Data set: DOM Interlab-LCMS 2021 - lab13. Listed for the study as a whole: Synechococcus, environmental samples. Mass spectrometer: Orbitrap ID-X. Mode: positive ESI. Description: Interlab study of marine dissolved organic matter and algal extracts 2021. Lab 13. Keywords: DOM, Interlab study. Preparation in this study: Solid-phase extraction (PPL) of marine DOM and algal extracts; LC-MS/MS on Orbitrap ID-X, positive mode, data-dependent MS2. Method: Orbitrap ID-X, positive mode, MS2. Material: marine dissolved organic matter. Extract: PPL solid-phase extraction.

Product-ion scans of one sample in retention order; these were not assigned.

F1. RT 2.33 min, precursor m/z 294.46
Ion m/z,Relative intensity
132.11,16
140.21,26
141.19,31
169.22,33
173.12,14
173.54,56
180.22,35
212.15,76
217.31,33
230.18,17
233.36,28
234.34,28
235.34,34
249.37,27
263.36,60
276.40,26
276.43,29
277.39,99
294.42,182
294.44,39
294.46,999
294.50,229

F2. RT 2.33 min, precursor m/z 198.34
Ion m/z,Relative intensity
57.02,24
71.13,35
75.01,33
84.16,170
113.09,28
116.08,90
124.20,49
134.11,23
138.23,35
138.26,283
166.25,31
173.54,24
180.32,34
184.21,25
185.24,70
198.22,26
198.24,115
198.27,26
198.30,43
198.31,68
198.35,999
198.38,29

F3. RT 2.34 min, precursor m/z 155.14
Ion m/z,Relative intensity
55.07,54
55.11,63
67.12,133
73.01,788
73.15,44
79.13,39
81.15,73
91.04,776
95.14,188
95.18,50
109.07,191
109.17,71
109.21,56
114.08,999
114.20,244
127.20,85
132.10,610
137.20,123
155.14,79
155.18,82
155.22,185
155.31,101

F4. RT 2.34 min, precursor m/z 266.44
Ion m/z,Relative intensity
69.10,10
127.16,52
131.11,21
139.18,14
173.55,19
180.28,19
180.32,20
198.31,105
199.26,15
206.32,28
226.24,19
234.34,31
248.34,25
248.37,31
248.41,27
249.33,20
249.37,37
266.37,37
266.39,34
266.40,216
266.44,999
266.47,54

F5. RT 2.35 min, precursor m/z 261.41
Ion m/z,Relative intensity
61.07,204
67.12,65
71.12,42
75.10,58
81.11,35
81.15,46
87.11,47
93.16,53
95.18,518
105.14,35
110.17,45
119.20,60
129.16,29
135.25,45
159.27,41
211.32,51
215.33,50
229.32,71
243.35,171
261.35,41
261.38,343
261.41,999

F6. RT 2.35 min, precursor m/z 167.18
Ion m/z,Relative intensity
55.07,36
57.02,89
57.09,72
79.13,67
85.04,999
93.16,81
103.07,277
107.16,32
107.19,114
109.17,54
121.10,73
121.18,36
121.22,45
139.21,67
144.14,48
149.17,32
149.21,34
149.24,75
167.24,202
167.25,58
167.26,37
167.27,93

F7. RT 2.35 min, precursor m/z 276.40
Ion m/z,Relative intensity
60.14,70
85.11,999
87.11,36
99.14,35
114.08,34
115.13,195
144.24,32
167.27,31
171.08,35
189.11,25
192.07,24
194.12,172
195.29,25
212.15,47
217.27,122
231.34,27
258.37,22
258.40,41
259.36,28
276.40,674
276.43,635
276.47,128

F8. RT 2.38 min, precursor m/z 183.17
Ion m/z,Relative intensity
57.00,114
73.01,211
81.15,38
91.04,125
95.18,57
99.14,40
105.17,37
109.17,46
114.08,999
119.09,111
123.20,139
127.18,34
132.10,561
142.10,120
151.22,41
155.14,62
160.13,171
173.55,37
183.20,49
183.28,48
183.29,39
183.30,70

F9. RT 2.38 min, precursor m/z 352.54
Ion m/z,Relative intensity
68.01,36
74.13,105
85.11,62
87.91,31
88.16,180
101.16,66
104.06,32
118.20,77
142.23,130
160.26,999
173.54,201
174.28,111
278.90,33
291.42,75
320.49,303
334.46,69
335.46,267
352.49,172
352.52,757
352.54,248
352.56,380

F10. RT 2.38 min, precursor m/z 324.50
Ion m/z,Relative intensity
115.19,61
123.17,18
127.16,16
136.21,39
146.84,13
146.85,18
165.22,36
173.54,27
182.26,51
192.33,176
279.41,31
283.41,25
289.40,36
307.43,110
308.42,36
324.43,29
324.45,27
324.47,99
324.50,999
324.54,165

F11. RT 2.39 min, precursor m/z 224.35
Ion m/z,Relative intensity
57.00,63
58.12,71
60.14,45
73.01,139
79.13,102
91.04,65
91.14,77
93.16,349
114.08,999
121.18,153
132.11,587
142.10,393
155.14,50
156.13,91
160.13,594
165.22,196
178.13,49
183.17,48
201.17,44
224.31,78
224.35,590
224.39,374

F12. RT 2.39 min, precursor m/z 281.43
Ion m/z,Relative intensity
173.54,47
173.55,64
179.29,53
189.24,25
193.32,165
194.12,54
207.32,72
212.15,26
217.17,27
219.37,60
235.38,55
237.36,72
245.37,126
249.20,26
263.36,66
263.40,306
264.38,63
281.38,81
281.39,212
281.43,999
281.47,245

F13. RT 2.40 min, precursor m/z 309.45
Ion m/z,Relative intensity
59.11,307
109.17,53
123.20,82
124.20,66
126.15,122
127.16,30
173.54,109
184.28,141
223.26,39
246.36,60
263.36,60
263.40,59
291.39,135
291.42,216
292.37,53
292.41,84
309.38,35
309.42,185
309.45,999
309.49,318

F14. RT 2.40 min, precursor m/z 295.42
Ion m/z,Relative intensity
85.11,76
124.20,68
127.16,65
139.18,56
173.54,191
183.90,41
191.91,48
204.30,69
217.31,79
221.31,61
227.97,40
232.33,67
235.34,115
245.33,80
259.36,63
263.36,118
277.39,431
278.38,106
278.41,70
295.42,999
295.46,716
295.49,85

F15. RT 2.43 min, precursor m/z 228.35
Ion m/z,Relative intensity
80.13,242
81.15,117
88.13,178
95.18,177
115.09,39
119.09,32
120.09,57
122.22,658
126.18,235
150.24,217
164.10,33
164.13,39
168.27,999
173.54,83
182.13,35
182.30,81
210.32,79
228.33,224
228.35,874
228.39,225
228.40,83
228.46,79

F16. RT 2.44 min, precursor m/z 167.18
Ion m/z,Relative intensity
55.07,36
57.02,80
57.09,54
79.13,70
85.04,999
91.14,32
93.16,49
97.16,32
103.07,247
107.19,100
109.17,39
121.10,77
121.22,48
125.18,48
126.11,44
139.21,46
144.14,38
149.24,54
167.24,138
167.25,58
167.26,52
167.27,61

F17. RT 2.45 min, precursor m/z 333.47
Ion m/z,Relative intensity
139.18,26
165.22,67
169.96,26
173.54,67
189.11,32
227.34,67
255.37,84
257.38,54
269.16,56
273.39,127
287.42,95
289.37,43
301.42,224
302.42,60
315.37,85
315.45,379
316.45,50
333.40,105
333.44,67
333.47,999
333.51,244
333.55,51

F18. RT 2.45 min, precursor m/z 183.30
Ion m/z,Relative intensity
57.00,160
67.12,82
73.01,119
79.13,44
81.15,148
87.11,350
91.04,84
93.16,137
95.14,43
95.18,113
98.07,50
101.14,109
107.19,41
114.08,999
119.09,73
123.20,117
127.18,554
132.11,173
142.10,183
160.13,78
183.20,201
183.30,884

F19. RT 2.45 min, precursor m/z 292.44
Ion m/z,Relative intensity
59.11,45
69.10,28
89.15,39
99.14,40
122.18,50
124.16,43
126.18,40
146.85,27
146.86,29
173.54,39
206.28,48
246.36,97
251.13,32
251.29,37
264.38,75
274.38,70
274.41,73
275.41,55
292.41,812
292.44,999
292.48,718
292.52,50

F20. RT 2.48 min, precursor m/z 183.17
Ion m/z,Relative intensity
57.00,87
67.12,81
73.01,168
79.13,49
81.15,171
87.11,410
91.04,70
91.14,43
93.16,152
95.14,43
95.18,98
101.14,133
114.08,751
119.09,72
123.20,123
127.18,666
132.11,462
142.10,89
155.14,55
160.13,147
183.20,186
183.30,999

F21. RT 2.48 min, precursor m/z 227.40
Ion m/z,Relative intensity
69.14,168
70.14,110
80.13,295
81.15,102
88.13,169
95.18,166
96.18,527
97.18,412
114.08,36
114.20,440
114.22,110
115.21,416
120.09,61
122.22,602
126.14,32
126.18,220
150.24,195
164.10,65
164.13,36
168.27,999
188.10,42
210.38,637

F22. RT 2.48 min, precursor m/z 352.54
Ion m/z,Relative intensity
74.13,59
85.11,52
88.16,193
98.16,74
118.20,132
119.94,29
142.23,95
146.84,35
146.86,33
160.26,999
161.26,75
174.29,126
201.25,59
320.49,203
321.43,57
335.46,225
352.45,51
352.49,97
352.53,632
352.54,186
352.56,266

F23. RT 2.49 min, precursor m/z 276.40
Ion m/z,Relative intensity
60.14,47
85.11,858
99.14,22
115.14,145
144.24,26
150.24,27
156.22,28
167.24,23
167.27,26
173.54,42
189.11,60
194.12,63
195.29,27
212.15,142
217.27,129
254.13,40
258.40,48
259.36,22
276.36,29
276.40,589
276.43,999
276.47,124

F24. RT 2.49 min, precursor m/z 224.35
Ion m/z,Relative intensity
57.00,86
58.12,69
60.14,40
73.01,61
79.13,85
91.04,31
91.14,54
93.16,270
98.07,85
114.08,999
121.18,132
132.11,175
142.10,519
156.13,41
160.13,217
164.23,29
165.22,203
178.13,29
206.32,30
224.31,83
224.35,566
224.39,314

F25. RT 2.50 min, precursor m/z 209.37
Ion m/z,Relative intensity
69.14,130
79.13,103
85.04,723
86.05,122
96.18,810
103.07,149
113.22,199
121.10,86
144.14,115
146.17,90
164.27,156
167.25,999
173.54,138
176.27,106
191.31,686
192.29,205
195.27,114
209.30,719
209.32,121
209.34,832
209.36,137
209.37,693

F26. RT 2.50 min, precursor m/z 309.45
Ion m/z,Relative intensity
59.11,305
124.20,63
126.15,257
142.23,113
169.22,28
173.54,136
184.28,225
197.25,31
210.29,94
223.26,112
249.37,67
273.39,54
291.39,164
291.42,274
292.41,95
292.44,53
309.42,401
309.45,999
309.49,344
309.53,90

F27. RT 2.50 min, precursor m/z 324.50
Ion m/z,Relative intensity
84.13,38
85.11,25
115.19,49
123.17,27
124.20,37
146.84,27
146.85,27
165.22,39
182.26,42
192.33,196
220.32,48
234.34,38
262.37,45
289.41,44
307.43,149
308.42,37
324.40,19
324.43,59
324.47,160
324.50,999
324.54,278

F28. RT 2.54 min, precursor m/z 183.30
Ion m/z,Relative intensity
57.00,56
67.12,67
73.01,103
79.13,50
81.15,172
87.11,426
91.04,51
91.14,35
93.16,158
95.18,80
101.14,133
107.19,36
113.15,37
114.08,496
119.09,41
123.20,77
127.18,659
132.11,255
142.10,55
155.14,37
160.13,85
183.30,999

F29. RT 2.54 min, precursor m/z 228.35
Ion m/z,Relative intensity
55.99,4
69.14,39
70.14,29
80.13,32
96.18,150
97.18,130
113.22,35
114.20,120
114.22,27
115.21,116
120.09,9
122.22,74
126.14,7
150.24,29
164.10,15
164.13,7
168.27,128
188.10,6
210.38,193
228.33,33
228.35,105
228.41,999

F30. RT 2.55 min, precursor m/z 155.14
Ion m/z,Relative intensity
55.11,64
67.12,104
71.12,54
73.01,913
73.15,79
81.15,82
91.04,813
95.11,62
95.14,113
109.07,192
109.17,107
109.21,63
114.08,999
114.20,258
123.13,86
127.20,87
132.10,565
155.14,62
155.19,45
155.21,380
155.22,114
155.31,138

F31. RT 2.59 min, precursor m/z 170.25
Ion m/z,Relative intensity
55.11,169
55.99,200
67.12,68
69.10,80
82.15,226
83.13,634
84.13,150
86.15,181
98.16,69
110.17,381
111.15,664
115.09,706
124.20,134
128.20,999
129.08,239
147.11,154
152.22,151
170.21,65
170.25,226
170.27,238
170.29,255
170.32,85

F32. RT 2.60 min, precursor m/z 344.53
Ion m/z,Relative intensity
73.10,30
85.11,32
89.15,205
126.18,42
133.22,144
146.84,36
146.85,50
151.25,52
195.32,999
196.32,80
209.09,34
235.33,42
263.35,53
291.37,48
297.76,30
309.40,104
309.44,47
327.43,64
344.47,61
344.49,135
344.53,383
344.55,43

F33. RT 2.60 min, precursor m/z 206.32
Ion m/z,Relative intensity
81.14,28
82.93,26
116.03,22
119.05,25
121.66,26
124.08,22
131.20,29
132.21,35
145.23,30
146.21,60
148.26,35
160.27,77
164.27,33
173.54,197
188.29,99
188.33,52
206.29,30
206.32,611
206.36,999
206.39,51

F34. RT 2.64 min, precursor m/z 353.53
Ion m/z,Relative intensity
167.25,64
184.29,94
193.10,7
195.27,25
212.31,117
222.31,16
240.34,16
249.15,14
267.18,17
290.44,31
296.45,28
307.48,129
308.47,44
310.96,6
325.51,363
326.51,56
335.46,20
335.50,57
336.41,7
353.48,47
353.53,999

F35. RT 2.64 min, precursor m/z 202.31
Ion m/z,Relative intensity
55.07,54
55.11,314
59.11,212
69.10,52
72.12,157
82.15,154
83.13,999
84.13,211
86.15,265
110.17,356
111.15,733
125.18,145
128.20,975
132.11,40
162.17,33
167.27,155
170.25,278
184.28,156
199.80,38
202.29,158
202.31,231

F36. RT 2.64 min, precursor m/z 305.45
Ion m/z,Relative intensity
70.13,54
97.12,57
146.83,48
146.84,65
146.85,83
152.22,53
173.54,80
192.07,54
214.28,113
219.33,62
243.63,51
244.37,59
254.13,86
261.38,58
264.38,72
273.39,95
287.39,56
287.42,140
288.44,51
305.42,313
305.45,999
305.49,378

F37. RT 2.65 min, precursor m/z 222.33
Ion m/z,Relative intensity
58.12,50
91.14,35
112.08,52
119.17,49
130.11,22
135.18,29
140.10,19
147.21,410
148.22,88
158.13,27
160.23,46
161.24,248
163.20,26
173.54,42
176.28,999
178.30,66
189.27,57
204.30,892
222.30,23
222.33,990
222.37,188
222.41,165

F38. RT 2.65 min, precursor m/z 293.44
Ion m/z,Relative intensity
69.10,145
71.12,58
81.11,97
97.12,634
99.14,148
103.14,54
109.14,181
127.16,547
129.18,67
139.18,260
141.19,66
145.19,58
169.22,107
187.25,999
215.13,78
219.30,338
228.35,57
229.30,61
233.16,100
243.33,57
247.33,130
264.37,80

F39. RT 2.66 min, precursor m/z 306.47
Ion m/z,Relative intensity
59.93,13
85.11,19
111.09,13
111.15,21
115.97,11
123.20,33
137.20,50
146.85,20
163.24,23
173.54,30
245.37,21
247.35,23
256.80,14
262.40,21
263.40,28
275.37,44
288.45,27
289.40,93
306.44,241
306.45,30
306.47,999
306.51,281

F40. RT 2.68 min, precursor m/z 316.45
Ion m/z,Relative intensity
107.19,41
135.21,41
144.15,35
149.21,78
150.21,53
157.23,90
173.12,55
173.54,115
178.23,36
191.26,79
210.21,38
217.31,415
253.17,91
263.39,44
281.38,73
291.10,37
298.42,46
299.41,58
316.45,50
316.47,534
316.49,127
316.50,999

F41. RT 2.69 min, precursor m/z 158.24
Ion m/z,Relative intensity
55.07,221
55.11,52
69.10,27
70.13,73
83.58,27
84.13,365
95.18,58
97.10,38
98.16,999
100.18,29
104.14,46
107.10,34
117.22,27
126.18,78
146.85,38
158.15,45
158.17,30
158.22,35
158.24,370
158.25,223
158.27,45
158.31,105

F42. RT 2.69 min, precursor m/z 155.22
Ion m/z,Relative intensity
55.07,45
55.11,27
67.12,76
71.12,24
73.01,119
73.15,21
79.13,96
81.15,482
83.13,59
85.15,246
91.04,114
95.11,15
95.14,301
109.07,23
109.17,429
109.21,15
114.08,138
114.20,49
127.20,999
132.10,76
155.22,107
155.31,34

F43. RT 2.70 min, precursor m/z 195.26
Ion m/z,Relative intensity
73.01,122
79.13,173
81.15,155
89.15,999
91.04,107
93.16,151
110.07,326
113.08,167
114.08,462
133.22,218
135.18,103
135.21,179
138.20,648
149.24,172
173.54,157
195.26,876
195.27,579
195.28,996
195.31,447
195.31,306
195.33,176
195.35,309

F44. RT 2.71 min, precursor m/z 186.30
Ion m/z,Relative intensity
55.11,85
58.09,64
67.12,56
69.10,40
81.15,119
85.04,86
85.15,292
93.16,120
100.14,36
109.17,67
111.19,679
113.17,137
126.18,80
126.22,125
137.20,227
155.22,137
168.19,561
168.27,832
186.22,46
186.28,66
186.30,999
186.33,56

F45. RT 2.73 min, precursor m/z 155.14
Ion m/z,Relative intensity
53.09,17
55.07,47
55.11,20
67.12,74
71.12,22
73.01,141
79.13,104
81.15,516
83.13,75
85.15,269
91.04,122
95.14,310
99.14,16
109.07,26
109.17,389
114.08,127
114.20,44
127.20,999
132.11,84
137.20,14
155.22,116
155.31,37

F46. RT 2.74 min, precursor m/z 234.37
Ion m/z,Relative intensity
60.10,86
83.13,64
86.15,72
100.17,70
102.16,47
108.07,31
110.17,288
111.15,42
114.08,38
128.20,61
142.23,82
143.21,36
152.22,203
171.08,79
189.11,75
194.12,296
202.31,239
212.15,70
234.34,340
234.36,43
234.38,999
234.42,149

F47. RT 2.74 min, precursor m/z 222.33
Ion m/z,Relative intensity
57.00,61
58.12,100
60.14,45
73.01,115
79.13,128
91.04,62
91.14,57
93.16,443
95.14,40
114.08,999
119.17,39
121.18,146
132.10,512
142.10,304
155.14,50
156.13,78
160.13,555
165.22,255
173.54,49
183.17,60
201.17,41
206.32,98

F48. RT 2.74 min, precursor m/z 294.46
Ion m/z,Relative intensity
83.14,25
84.13,24
94.08,12
113.17,23
120.20,50
163.13,12
166.25,40
173.54,46
212.15,42
230.18,12
231.34,42
234.38,24
249.37,28
276.41,46
276.43,39
277.36,23
277.39,110
294.42,142
294.46,999
294.50,244

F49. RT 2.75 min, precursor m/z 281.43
Ion m/z,Relative intensity
69.10,15
96.18,26
123.20,35
124.20,39
136.20,91
162.20,47
165.17,15
176.28,50
194.31,33
205.30,31
212.15,23
221.35,28
235.19,26
245.37,319
263.36,31
263.40,222
264.35,34
264.38,42
281.39,118
281.43,999
281.47,96

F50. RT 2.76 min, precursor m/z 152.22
Ion m/z,Relative intensity
56.02,5
67.58,18
76.59,19
79.10,15
82.15,12
88.09,29
88.11,21
96.18,16
97.11,13
98.86,6
99.61,34
109.16,34
110.17,183
116.08,7
123.04,5
124.20,73
137.22,24
152.17,4
152.22,999
152.26,115

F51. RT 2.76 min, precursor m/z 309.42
Ion m/z,Relative intensity
59.11,225
81.15,86
105.17,58
109.17,68
111.14,32
119.20,71
123.20,202
123.24,79
133.23,56
146.85,34
175.32,79
209.34,66
227.22,48
273.39,54
291.38,57
291.42,203
309.43,999
309.45,892
309.49,386

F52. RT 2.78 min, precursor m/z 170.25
Ion m/z,Relative intensity
56.11,109
60.10,371
67.12,104
70.13,164
71.12,182
72.00,226
74.10,219
74.13,111
83.13,92
84.16,212
90.03,152
95.14,134
108.06,282
109.21,117
112.19,284
113.17,185
126.09,399
126.22,94
130.22,793
131.10,298
149.12,999
154.24,159

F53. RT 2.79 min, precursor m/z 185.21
Ion m/z,Relative intensity
55.11,28
57.02,39
79.13,48
81.15,33
85.04,999
93.16,44
97.16,66
103.07,225
107.19,42
111.15,50
118.10,54
121.10,80
121.22,35
125.18,76
126.11,101
144.14,126
149.24,34
153.21,28
162.17,28
167.24,25
167.27,46
185.30,34

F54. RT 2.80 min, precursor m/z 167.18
Ion m/z,Relative intensity
55.07,30
57.02,72
57.09,50
79.13,67
85.04,999
91.14,34
93.16,60
103.07,239
105.17,35
107.19,90
109.17,49
121.10,85
121.22,38
126.11,35
139.21,57
144.14,33
149.17,43
149.21,34
149.24,51
167.24,119
167.25,36
167.27,59

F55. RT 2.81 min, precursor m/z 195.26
Ion m/z,Relative intensity
73.01,180
89.15,974
107.19,144
110.07,365
113.08,177
114.08,367
121.15,117
133.22,196
135.18,146
135.21,169
138.20,704
149.24,145
181.24,354
195.26,480
195.27,338
195.28,999
195.29,250
195.31,303
195.31,323
195.33,185
195.34,281
195.35,150

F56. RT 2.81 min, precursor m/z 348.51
Ion m/z,Relative intensity
60.10,127
69.10,60
85.11,160
86.15,89
88.16,107
98.16,124
130.22,205
155.19,83
173.55,137
178.92,54
181.23,69
207.27,279
224.31,87
284.39,182
316.45,923
317.46,130
331.46,179
338.82,51
348.49,381
348.51,157
348.53,999
348.56,330

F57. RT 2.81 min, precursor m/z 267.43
Ion m/z,Relative intensity
95.18,76
107.19,63
112.19,103
124.20,479
173.55,59
190.31,179
204.30,57
207.31,60
207.32,75
207.35,57
222.37,348
235.38,356
249.37,128
250.35,139
267.40,599
267.43,999

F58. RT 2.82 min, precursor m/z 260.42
Ion m/z,Relative intensity
96.18,126
137.07,59
149.24,47
155.10,119
165.25,34
173.11,41
173.12,251
173.54,28
186.33,37
191.14,31
191.15,30
196.15,25
196.16,66
201.30,31
202.12,29
211.34,27
215.33,29
229.32,64
243.35,44
260.39,172
260.40,41
260.42,999

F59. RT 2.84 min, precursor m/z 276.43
Ion m/z,Relative intensity
85.11,26
111.15,30
114.08,37
161.21,80
167.24,28
167.27,39
173.54,60
173.55,27
189.11,82
192.07,38
194.12,103
212.15,246
213.32,29
216.32,26
241.35,50
254.13,57
258.40,25
259.36,41
276.40,340
276.41,47
276.43,999
276.47,186

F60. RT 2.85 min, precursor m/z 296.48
Ion m/z,Relative intensity
81.15,407
85.04,479
95.18,413
121.22,320
124.20,499
136.20,655
145.24,364
159.08,330
161.26,491
173.54,751
187.11,300
215.13,648
229.17,363
233.16,999
237.36,323
252.37,314
256.52,965
279.37,477
279.41,392
279.51,502
280.36,312
280.40,521

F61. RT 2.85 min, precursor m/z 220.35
Ion m/z,Relative intensity
79.13,20
101.10,37
115.09,56
131.14,22
138.12,22
146.85,29
146.85,25
157.16,36
158.17,52
159.16,145
160.23,36
170.25,28
173.54,31
174.30,25
178.26,22
188.26,38
202.32,29
220.30,23
220.31,134
220.33,52
220.35,999
220.39,405

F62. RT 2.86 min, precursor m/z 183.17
Ion m/z,Relative intensity
57.00,164
67.12,41
73.01,121
79.13,31
81.15,75
87.11,62
91.04,66
93.16,47
95.14,33
95.18,70
98.07,49
114.08,999
119.09,70
123.20,150
127.18,129
132.11,162
142.10,186
160.13,84
165.25,30
183.26,60
183.28,54
183.30,223

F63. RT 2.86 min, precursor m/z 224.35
Ion m/z,Relative intensity
57.00,73
58.12,112
60.14,55
73.01,117
79.13,142
91.04,77
91.14,78
93.16,416
114.08,999
121.18,140
132.11,606
142.10,365
155.14,54
156.13,92
160.13,614
165.22,299
183.17,62
206.32,56
224.31,95
224.35,869
224.36,156
224.39,671
